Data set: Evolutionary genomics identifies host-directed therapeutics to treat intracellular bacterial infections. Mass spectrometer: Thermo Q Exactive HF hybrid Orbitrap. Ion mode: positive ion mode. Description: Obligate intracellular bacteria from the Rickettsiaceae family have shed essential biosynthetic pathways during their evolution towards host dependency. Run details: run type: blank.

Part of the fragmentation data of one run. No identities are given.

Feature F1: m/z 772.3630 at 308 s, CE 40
772.3554 100
301.7997 36
384.6893 22
296.6816 21
118.0725 21
130.1629 19
124.8792 19

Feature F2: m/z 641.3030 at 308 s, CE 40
301.7733 100
301.8099 83
427.8936 69
107.9480 44

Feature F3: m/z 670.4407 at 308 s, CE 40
301.7906 100
569.3189 74
345.0681 61
457.1954 59
401.1331 51
57.0709 44
625.3759 41
513.2563 39
72.9314 19

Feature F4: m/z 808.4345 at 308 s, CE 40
59.0613 100
184.0735 48
86.0977 10
125.0011 8
301.7954 7
60.0819 5
538.6732 3
89.9733 2

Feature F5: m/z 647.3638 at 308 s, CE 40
647.3649 100
301.7772 47
461.3194 15
359.7172 14
268.8068 13
291.1853 13
245.1075 13
135.8516 12

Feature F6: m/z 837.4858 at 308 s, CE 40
88.1128 100
301.7908 17
184.0748 4
293.9247 3
79.0457 3
58.0805 3
178.8085 3
657.3364 3
133.9136 3

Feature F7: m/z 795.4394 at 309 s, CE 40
301.8007 100
372.6953 60
86.0201 55
284.1722 50

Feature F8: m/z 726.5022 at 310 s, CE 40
102.1284 100
60.0818 8
85.1021 2

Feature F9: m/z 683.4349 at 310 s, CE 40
59.0613 100
301.7837 8
62.1370 3
319.6131 2
122.0669 2
70.7572 2
67.5372 2

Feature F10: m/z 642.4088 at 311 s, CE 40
345.0696 100
457.1941 97
569.3228 94
401.1323 89
57.0708 76
513.2582 66
625.3794 61
301.7754 39
225.9756 21
623.5957 19

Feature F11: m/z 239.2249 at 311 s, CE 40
216.8645 100

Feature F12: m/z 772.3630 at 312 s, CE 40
772.3647 100
301.7803 53
455.8553 17
142.9892 16

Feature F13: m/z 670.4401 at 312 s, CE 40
401.1327 100
569.3199 94
345.0689 94
625.3777 87
513.2574 77
457.1956 66
57.0709 44
301.7982 40
61.9467 24

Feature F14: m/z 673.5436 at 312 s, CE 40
88.1129 100
301.7798 3

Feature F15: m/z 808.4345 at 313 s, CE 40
59.0613 100
184.0740 9
301.8000 5
125.0003 4
150.9741 3
302.2773 3
257.8499 3
184.1003 3

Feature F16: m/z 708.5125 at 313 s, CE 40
102.1285 100
60.0818 8
301.7806 6
411.3202 2
450.4405 2

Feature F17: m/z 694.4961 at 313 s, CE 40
88.1129 100
301.7872 7

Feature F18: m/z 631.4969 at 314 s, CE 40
586.4391 100
474.3163 83
418.2509 66
530.3748 62
250.0629 55
362.1892 55
301.8150 31
337.1523 30
322.6714 27
63.9589 26

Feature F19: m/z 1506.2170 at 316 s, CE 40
184.0736 100
753.6141 34
125.0001 20
1506.2222 16

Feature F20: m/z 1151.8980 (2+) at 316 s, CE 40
775.5961 100
776.5999 43
716.5224 22
1529.2037 18
1528.2092 17
592.5314 15
717.5262 10
570.5498 8
777.6057 5
301.8112 5

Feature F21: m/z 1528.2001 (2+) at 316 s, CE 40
775.5959 100
1528.2023 88
716.5210 12
592.5304 12
570.5477 11
776.5998 9
767.6273 5
774.5884 3
474.2982 2

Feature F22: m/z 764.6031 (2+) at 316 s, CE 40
184.0738 100
775.5964 35
753.6147 19
146.9820 15
125.0002 15
716.5250 12
776.5970 7
592.5306 6
754.6129 4
301.7732 3

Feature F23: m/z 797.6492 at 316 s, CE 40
184.0738 100
86.0972 29
125.0003 18
60.0818 7
753.6077 6
301.7722 6
301.8138 6
71.0739 4
547.4683 2
104.1081 2

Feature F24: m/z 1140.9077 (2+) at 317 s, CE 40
184.0737 100
775.5955 46
753.6151 29
1506.2253 17
716.5222 13
1528.1954 12
776.5970 11
592.5292 7
754.6178 6
301.7896 6

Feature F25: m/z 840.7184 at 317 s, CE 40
184.0738 100
86.0972 28
125.0003 18
60.0819 5
301.7794 5
753.6160 4
102.1287 4
643.5738 3
71.0742 3
88.0817 2

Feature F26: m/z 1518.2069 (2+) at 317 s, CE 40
1518.1969 100
775.5959 19
511.3899 17
1507.2249 15
1529.1996 12
753.6154 11
776.6003 10
1141.4030 10
1506.2267 9
1528.1991 9

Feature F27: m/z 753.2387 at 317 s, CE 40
184.0736 100
86.0972 26
125.0002 17
60.0817 6
71.0738 2
98.9848 2

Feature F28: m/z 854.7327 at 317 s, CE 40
184.0738 100
86.0973 35
125.0004 23
301.7816 10
753.6085 9
71.0738 6
60.0817 5
98.9850 4
451.4700 3
104.1073 3

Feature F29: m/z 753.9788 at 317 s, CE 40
184.0736 100
86.0972 26
125.0002 19
60.0817 6
71.0738 3
98.9848 2

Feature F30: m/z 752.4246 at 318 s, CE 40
184.0736 100
86.0972 27
125.0002 19
60.0817 6
71.0738 3
98.9848 2
